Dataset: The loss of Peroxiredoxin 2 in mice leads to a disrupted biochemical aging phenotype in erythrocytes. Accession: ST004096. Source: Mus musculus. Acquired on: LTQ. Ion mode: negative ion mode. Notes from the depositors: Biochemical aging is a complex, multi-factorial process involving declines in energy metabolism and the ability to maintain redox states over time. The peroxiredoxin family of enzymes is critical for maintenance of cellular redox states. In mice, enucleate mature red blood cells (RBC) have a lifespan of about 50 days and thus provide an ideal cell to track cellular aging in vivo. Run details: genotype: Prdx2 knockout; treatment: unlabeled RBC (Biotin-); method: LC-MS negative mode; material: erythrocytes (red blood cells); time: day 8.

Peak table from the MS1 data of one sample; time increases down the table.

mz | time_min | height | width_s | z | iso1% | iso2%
404.4 | 6.47 | 1.2e3 | 6 | - | - | -
540.9 | 6.47 | 1.1e3 | 5 | - | - | -
521.6 | 6.47 | 1.1e3 | 2 | - | - | -
111.4 | 6.47 | 3.8e3 | 4 | - | - | -
156.3 | 6.47 | 2.7e3 | 14 | - | - | -
372.6 | 6.47 | 1.2e3 | 4 | - | - | -
369.0 | 6.47 | 1.0e3 | 3 | - | - | -
352.8 | 6.48 | 1.0e3 | 2 | - | - | -
258.3 | 6.49 | 4.0e3 | 5 | - | - | -
328.8 | 6.49 | 2.6e3 | 8 | - | - | -
428.7 | 6.49 | 1.8e3 | 2 | - | - | -
508.9 | 6.49 | 1.5e3 | 1 | - | - | -
552.1 | 6.49 | 1.3e3 | 2 | 1 | 54 | -
349.6 | 6.49 | 1.1e3 | 3 | - | - | -
364.2 | 6.50 | 7.6e3 | 12 | - | - | -
301.2 | 6.50 | 3.2e3 | 7 | - | - | -
314.7 | 6.50 | 2.6e3 | 8 | - | - | -
433.5 | 6.50 | 1.4e3 | 2 | - | - | -
234.2 | 6.50 | 1.4e3 | 3 | - | - | -
438.6 | 6.50 | 1.3e3 | 3 | - | - | -
460.7 | 6.50 | 1.3e3 | 7 | - | - | -
432.7 | 6.50 | 1.7e3 | 2 | - | - | -
496.0 | 6.50 | 1.7e3 | 4 | - | - | -
290.3 | 6.50 | 1.5e3 | 4 | - | - | -
344.2 | 6.50 | 1.4e3 | 11 | - | - | -
446.8 | 6.50 | 1.2e3 | 2 | - | - | -
480.0 | 6.50 | 1.2e3 | 3 | - | - | -
607.0 | 6.50 | 1.0e3 | 4 | - | - | -
462.8 | 6.51 | 1.1e3 | 2 | 1 | 41 | -
266.5 | 6.52 | 2.0e3 | 4 | - | - | -
372.7 | 6.52 | 1.7e3 | 4 | - | - | -
228.5 | 6.53 | 7.1e3 | 5 | - | - | -
247.0 | 6.53 | 2.6e3 | 5 | - | - | -
305.1 | 6.53 | 1.5e3 | 9 | - | - | -
517.5 | 6.53 | 1.3e3 | 3 | - | - | -
357.1 | 6.53 | 1.3e3 | 3 | - | - | -
342.9 | 6.53 | 1.2e3 | 3 | - | - | -
436.2 | 6.53 | 1.1e3 | 1 | - | - | -
251.2 | 6.53 | 3.7e3 | 5 | - | - | -
312.6 | 6.53 | 1.8e3 | 6 | - | - | -
332.8 | 6.53 | 1.4e3 | 3 | - | - | -
632.1 | 6.53 | 1.4e3 | 2 | - | - | -
333.4 | 6.54 | 3.1e3 | 3 | - | - | -
273.8 | 6.54 | 1.8e3 | 6 | - | - | -
420.9 | 6.54 | 1.2e3 | 3 | - | - | -
418.5 | 6.54 | 1.2e3 | 3 | - | - | -
373.5 | 6.54 | 1.1e3 | 4 | - | - | -
376.8 | 6.54 | 1.0e3 | 4 | - | - | -
325.9 | 6.54 | 1.0e3 | 5 | - | - | -
326.9 | 6.55 | 1.5e3 | 3 | - | - | -
298.4 | 6.55 | 1.5e3 | 2 | - | - | -
505.8 | 6.55 | 1.3e3 | 3 | - | - | -
399.1 | 6.55 | 1.2e3 | 4 | - | - | -
471.8 | 6.55 | 1.2e3 | 4 | - | - | -
410.9 | 6.55 | 1.1e3 | 2 | - | - | -
316.7 | 6.56 | 8.6e3 | 10 | - | - | -
238.2 | 6.56 | 1.6e3 | 4 | - | - | -
490.6 | 6.56 | 1.5e3 | 4 | - | - | -
431.9 | 6.56 | 1.3e3 | 3 | - | - | -
390.7 | 6.56 | 1.1e3 | 1 | - | - | -
289.0 | 6.56 | 1.1e3 | 11 | - | - | -
309.1 | 6.56 | 1.2e3 | 4 | - | - | -
403.7 | 6.56 | 1.1e3 | 3 | - | - | -
534.7 | 6.56 | 1.1e3 | 4 | - | - | -
144.4 | 6.57 | 9.9e3 | 3 | - | - | -
132.3 | 6.57 | 9.4e3 | 8 | - | - | -
140.1 | 6.57 | 3.1e3 | 4 | - | - | -
288.1 | 6.57 | 2.0e3 | 7 | - | - | -
338.0 | 6.57 | 1.1e3 | 3 | - | - | -
570.4 | 6.57 | 1.1e3 | 8 | - | - | -
296.2 | 6.57 | 1.0e3 | 5 | - | - | -
212.2 | 6.58 | 5.5e3 | 12 | - | - | -
204.2 | 6.58 | 2.3e3 | 8 | - | - | -
265.2 | 6.58 | 2.0e3 | 5 | - | - | -
379.9 | 6.58 | 2.0e3 | 6 | - | - | -
339.0 | 6.58 | 1.8e3 | 4 | - | - | -
262.2 | 6.58 | 1.8e3 | 4 | - | - | -
275.8 | 6.58 | 1.4e3 | 6 | - | - | -
291.3 | 6.58 | 1.0e3 | 2 | - | - | -
478.3 | 6.58 | 1.0e3 | 3 | - | - | -
287.3 | 6.59 | 3.5e3 | 9 | - | - | -
352.2 | 6.59 | 1.9e3 | 4 | - | - | -
268.2 | 6.59 | 1.3e3 | 5 | - | - | -
346.6 | 6.59 | 1.3e3 | 3 | - | - | -
602.0 | 6.59 | 1.0e3 | 3 | - | - | -
351.2 | 6.59 | 4.4e3 | 13 | - | - | -
363.2 | 6.59 | 3.7e3 | 10 | - | - | -
313.3 | 6.59 | 2.0e3 | 4 | - | - | -
344.8 | 6.59 | 1.3e3 | 6 | - | - | -
472.7 | 6.60 | 1.1e3 | 3 | - | - | -
331.3 | 6.61 | 1.4e3 | 4 | - | - | -
378.0 | 6.61 | 1.1e3 | 5 | - | - | -
298.6 | 6.62 | 1.3e3 | 5 | - | - | -
120.2 | 6.63 | 3.8e3 | 8 | - | - | -
328.4 | 6.63 | 1.3e3 | 4 | - | - | -
299.4 | 6.64 | 1.8e3 | 4 | - | - | -
288.2 | 6.65 | 1.8e3 | 6 | - | - | -
302.1 | 6.65 | 1.3e3 | 6 | - | - | -
272.2 | 6.65 | 1.0e3 | 3 | - | - | -
674.1 | 6.65 | 1.0e3 | 4 | - | - | -
